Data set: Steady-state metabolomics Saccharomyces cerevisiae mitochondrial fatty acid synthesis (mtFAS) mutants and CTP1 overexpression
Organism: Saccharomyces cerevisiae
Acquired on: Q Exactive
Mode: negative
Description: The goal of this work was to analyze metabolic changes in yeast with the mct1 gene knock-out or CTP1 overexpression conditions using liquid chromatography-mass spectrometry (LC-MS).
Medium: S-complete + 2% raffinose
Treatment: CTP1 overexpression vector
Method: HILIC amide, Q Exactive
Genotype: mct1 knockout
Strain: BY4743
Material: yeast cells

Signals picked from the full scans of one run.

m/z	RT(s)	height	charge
171.068	269	3.5e7	-
121.052	269	3.1e7	-
134.895	270	4.1e7	-
83.025	273	3.5e7	-
90.010	273	2.3e7	1
131.037	274	6.0e7	-
134.895	274	3.2e7	-
106.041	275	6.0e8	1
107.037	275	7.4e7	1
131.036	275	6.3e7	1
130.041	275	6.1e7	1
145.052	275	5.7e7	1
83.025	275	4.9e7	-
132.057	275	4.5e7	1
157.052	275	4.4e7	1
120.057	275	4.2e7	1
121.052	275	4.1e7	1
118.041	275	3.7e7	1
171.068	275	3.6e7	1
159.068	275	3.0e7	1
133.052	275	2.8e7	1
90.010	275	2.6e7	-
172.063	275	2.3e7	-
134.895	279	3.8e7	-
106.041	280	4.9e8	-
83.025	280	3.8e7	-
107.037	283	7.7e7	1
131.036	283	5.7e7	1
145.052	283	5.3e7	-
130.041	283	5.2e7	1
83.025	283	5.1e7	-
121.052	283	3.8e7	-
120.057	283	3.8e7	-
157.052	283	3.8e7	-
118.041	283	3.6e7	-
159.068	283	2.6e7	1
133.052	283	2.5e7	1
134.895	284	4.5e7	-
528.286	285	4.6e7	1
83.025	285	2.5e7	-
134.895	286	2.8e7	-
106.041	287	4.4e8	-
121.052	287	3.1e7	-
134.895	288	5.3e7	-
192.034	288	4.9e7	1
131.037	288	4.6e7	1
528.286	288	3.8e7	1
106.041	289	6.1e8	-
478.294	290	3.6e7	-
131.037	291	5.1e7	1
107.037	291	7.4e7	1
83.025	291	5.2e7	-
106.041	294	6.8e8	1
107.037	294	9.3e7	1
131.037	294	6.5e7	1
83.025	294	5.7e7	-
145.052	294	5.2e7	1
121.052	294	3.9e7	-
90.010	294	2.5e7	-
552.331	295	2.9e7	1
134.895	296	2.7e7	-
131.037	298	5.8e7	1
107.037	298	8.5e7	1
83.025	298	5.7e7	-
134.895	300	3.9e7	-
192.034	300	3.0e7	-
131.037	301	5.7e7	1
83.025	301	4.5e7	-
90.010	301	2.3e7	-
107.037	302	7.7e7	1
131.037	302	5.3e7	1
145.052	302	4.7e7	1
130.041	302	4.2e7	1
118.041	302	3.6e7	1
121.052	302	3.6e7	1
107.045	302	3.0e7	1
157.052	302	3.0e7	1
106.041	304	5.7e8	-
83.025	304	5.1e7	-
134.051	304	2.8e7	-
131.037	305	5.0e7	1
83.025	306	4.7e7	-
552.331	306	3.2e7	-
83.025	307	4.2e7	-
535.315	307	2.8e7	1
131.037	309	5.6e7	1
83.025	309	3.2e7	-
134.047	310	8.3e8	1
83.025	312	5.1e7	1
106.041	313	5.9e8	1
145.052	313	5.0e7	1
130.041	313	4.5e7	1
118.041	313	3.8e7	1
121.052	313	3.7e7	1
157.052	313	3.5e7	1
120.057	313	3.4e7	1
131.037	313	5.4e7	1
134.051	313	3.5e7	-
134.895	316	2.6e7	-
106.041	317	7.5e8	-
107.037	317	1.0e8	1
172.063	317	2.5e7	-
134.895	319	2.6e7	-
106.041	320	5.3e8	1
83.025	320	4.6e7	-
131.037	320	4.5e7	-
118.041	320	3.0e7	1
121.052	320	3.0e7	1
134.051	320	2.6e7	-
83.025	322	4.6e7	-
552.331	323	3.3e7	1
135.035	324	2.7e7	-
450.262	325	6.0e7	-
131.037	327	5.3e7	1
628.348	327	5.4e7	-
535.315	327	3.6e7	1
83.025	328	4.5e7	-
106.041	330	4.7e8	-
130.041	332	4.5e7	1
145.052	333	5.7e7	1
83.025	333	5.4e7	1
121.052	333	3.9e7	1
157.052	333	3.4e7	-
107.045	333	3.3e7	1
120.057	333	3.2e7	1
107.037	333	7.9e7	1
131.037	333	6.0e7	1
118.041	333	3.8e7	1
135.032	334	4.3e8	1
92.026	334	4.0e7	-
83.025	335	4.8e7	-
107.045	335	2.6e7	-
135.035	340	3.0e7	-
628.348	340	6.4e7	1
92.026	340	3.7e7	-
478.294	340	3.1e7	1
109.041	341	2.3e7	-
133.051	342	7.3e7	1
106.041	342	3.7e8	-
107.037	343	5.7e7	1
83.025	343	4.6e7	-
145.052	343	4.5e7	1
131.037	343	4.5e7	1
118.041	343	3.6e7	1
107.045	343	3.0e7	1
535.315	344	5.3e7	1
552.331	344	5.8e7	1
83.025	345	4.4e7	-
107.037	345	4.4e7	1
145.052	345	4.3e7	-
131.037	345	4.0e7	1
121.052	345	2.9e7	1
132.057	348	3.6e7	1
120.057	348	3.5e7	1
118.041	348	3.3e7	-
109.041	348	3.2e7	1
91.030	348	2.9e7	1
107.045	348	2.5e7	-
157.052	349	3.3e7	-
171.068	349	2.8e7	1
130.041	349	5.0e7	1
134.047	350	2.9e7	-
450.263	351	1.4e8	1
83.025	351	2.9e7	-
494.253	362	6.6e7	1
569.273	362	2.4e7	1
494.252	364	4.4e7	1
569.273	364	3.1e7	1
133.051	365	3.2e7	1
106.041	367	3.5e7	1
133.051	371	2.5e7	1
111.020	371	4.7e7	1
155.010	371	3.9e7	1
111.020	373	3.7e7	1
155.010	373	1.3e8	1
254.935	375	2.6e7	-
155.010	375	9.1e7	1
111.020	378	5.5e7	-
155.010	378	3.3e7	1
111.020	381	3.5e7	-
267.073	390	1.6e8	-
188.093	396	8.7e7	1
218.103	399	3.0e7	1
147.045	410	9.4e7	-
116.051	411	3.4e7	-
159.093	411	3.4e7	-
203.083	412	6.8e8	1
147.045	412	1.0e8	-
103.056	414	1.2e8	-
159.093	414	4.1e7	1
142.066	414	3.0e7	1
164.072	414	7.0e8	1
203.083	414	6.1e8	1
256.951	415	5.9e7	-
337.040	415	2.3e7	1
128.036	416	7.2e7	-
113.036	416	6.7e8	-
157.026	416	6.2e8	1
130.088	417	1.7e9	-
113.036	417	6.1e8	1
128.036	420	8.9e8	1
130.088	420	2.0e9	-
130.087	421	2.5e9	-
199.038	421	1.2e8	1
111.020	421	6.6e7	1
256.951	421	3.2e7	-
287.052	421	2.5e7	1
131.091	423	1.5e8	1
448.196	423	4.6e7	1
158.082	423	4.3e7	1
227.961	423	2.3e7	-
130.088	424	2.9e9	-
243.062	424	6.1e7	1
130.088	429	1.1e9	-
130.088	430	7.8e8	-
130.088	433	6.6e8	-
130.088	435	7.3e8	-
130.088	439	6.9e8	-
130.091	441	6.5e7	1
128.036	441	2.8e8	1
113.036	441	3.0e7	1
157.026	441	2.7e7	1
308.099	441	2.7e7	1
367.105	441	2.4e7	-
113.036	443	3.8e7	-
157.026	445	3.1e7	-
128.036	445	7.3e8	-
367.105	445	8.1e7	1
113.036	445	4.2e7	-
227.961	445	2.5e7	-
89.025	446	2.7e7	-
128.036	449	6.5e8	-
215.033	449	6.0e7	1
89.025	449	3.8e7	-
89.025	450	3.4e7	-
113.025	451	2.6e7	-
148.044	452	9.9e7	1
89.025	452	3.6e7	-
179.056	454	4.8e7	1
328.107	454	2.5e7	-
128.036	454	9.7e8	-
89.025	454	3.7e7	-
128.036	456	9.3e8	-
89.025	458	3.1e7	-
128.036	458	1.3e9	1
308.099	458	1.8e8	1
367.105	458	8.6e7	1
199.038	458	5.2e7	-
215.033	458	3.3e7	-
278.981	458	2.5e7	1
366.109	458	2.3e7	-
89.025	458	3.6e7	-
89.025	461	2.9e7	-
128.036	463	3.6e8	-
215.033	464	3.1e7	1
113.025	465	2.8e7	1
89.025	466	2.9e7	-
89.025	469	2.6e7	-
367.105	474	1.3e8	1
366.109	474	3.4e7	-
434.167	477	2.4e7	1
180.067	477	4.8e8	-
163.040	480	3.1e7	1
180.067	480	4.5e8	1
399.096	480	3.4e7	-
116.072	482	3.1e8	1
180.067	484	3.1e8	1
196.073	486	7.3e7	-
116.072	487	3.8e8	1
134.895	488	3.5e7	-
175.061	488	2.5e7	1
114.056	497	1.4e8	-
114.056	502	2.9e8	-
181.072	502	3.3e7	-
229.048	506	2.9e7	1
367.105	517	2.9e7	1
367.105	521	2.4e7	1
106.041	525	2.3e7	1
106.041	536	2.4e7	1
106.041	537	3.8e7	1
117.020	542	3.3e7	1
106.041	543	3.6e7	1
117.020	544	7.5e7	1
106.041	548	3.7e7	1
73.029	548	3.9e7	1
117.020	549	1.6e8	1
117.020	550	1.2e8	-
73.029	550	2.7e7	-
106.041	552	2.8e7	1
117.020	552	7.4e7	-
73.029	555	2.6e7	-
106.041	557	3.8e7	1
117.020	557	1.2e8	1
73.029	558	4.0e7	1
117.020	558	1.9e8	1
106.041	558	2.4e7	-
73.029	560	2.3e7	1
106.041	561	2.3e7	1
117.020	563	1.4e8	1
73.029	564	3.6e7	-
106.041	568	3.2e7	1
117.020	570	1.6e8	1
73.029	570	3.7e7	1
106.041	572	3.3e7	1
117.020	573	8.4e7	1
88.041	575	2.8e7	-
73.030	575	2.3e7	-
73.029	576	3.3e7	1
117.020	576	1.1e8	1
73.030	578	2.8e7	-
106.041	578	3.5e7	1
187.109	579	5.3e7	1
88.041	579	8.6e7	1
117.020	581	8.7e7	-
187.109	581	7.6e7	1
106.041	582	4.9e7	1
88.041	583	1.5e8	-
106.041	583	3.9e7	-
73.030	583	2.9e7	-
88.041	584	1.0e8	-
106.041	585	3.1e7	1
187.109	586	1.2e8	1
134.895	586	2.3e7	-
117.020	586	7.5e7	1
147.030	586	4.1e7	1
129.020	586	3.4e7	1
88.041	587	1.6e8	1
88.041	588	1.6e8	-
106.041	589	4.5e7	1
88.041	591	1.6e8	-
106.041	591	3.6e7	-
88.041	593	1.6e8	1
88.041	593	1.3e8	-
88.041	594	1.8e8	1
147.030	594	1.5e8	1
129.020	594	9.9e7	1
118.051	594	5.1e7	1
117.020	594	4.8e7	-
134.895	594	3.8e7	-
88.041	595	1.2e8	-
106.041	595	4.8e7	1
88.041	596	7.6e7	-
106.041	597	3.6e7	-
88.041	598	7.3e7	-
147.030	598	5.2e7	1
129.020	598	4.8e7	1
147.030	600	7.2e7	1
88.041	600	6.0e7	-
129.020	600	5.5e7	1
106.041	603	4.4e7	1
106.041	604	2.9e7	-
118.051	605	1.4e8	1
147.030	605	4.1e7	1
129.020	605	3.1e7	-
74.025	605	2.4e7	-
88.041	606	3.1e7	-
74.025	607	2.8e7	1
147.030	608	8.7e7	1
129.020	608	5.3e7	1
74.025	608	3.2e7	1
106.041	609	3.3e7	1
147.030	609	7.4e7	1
74.025	609	3.4e7	-
74.025	610	2.4e7	-
118.051	610	2.2e8	-
129.020	610	2.3e7	-
118.051	612	1.2e8	1
118.051	613	5.5e7	-
106.041	615	2.5e7	1
118.051	616	7.9e7	-
106.041	616	4.0e7	1
118.051	618	6.0e7	1
106.041	621	2.3e7	1
118.051	623	4.4e7	1
74.025	631	2.3e7	-
74.025	634	2.9e7	-
133.014	635	7.4e7	-
115.004	635	2.4e7	-
133.014	636	1.5e8	1
115.004	636	4.3e7	1
74.025	636	3.3e7	-
133.014	638	1.5e8	1
115.004	638	4.8e7	1
74.025	638	3.1e7	1
106.041	643	3.7e7	-
633.098	645	2.7e7	1
341.109	645	2.5e7	1
133.015	646	3.6e8	1
275.022	646	1.1e8	1
115.004	646	9.1e7	1
308.992	646	6.6e7	1
386.969	646	3.5e7	1
274.025	646	2.8e7	-
488.162	647	2.7e7	-
146.046	650	3.9e8	1
133.014	650	1.8e8	1
102.056	650	6.2e7	-
115.004	651	6.9e7	1
275.021	651	2.4e7	-
146.046	653	6.3e8	1
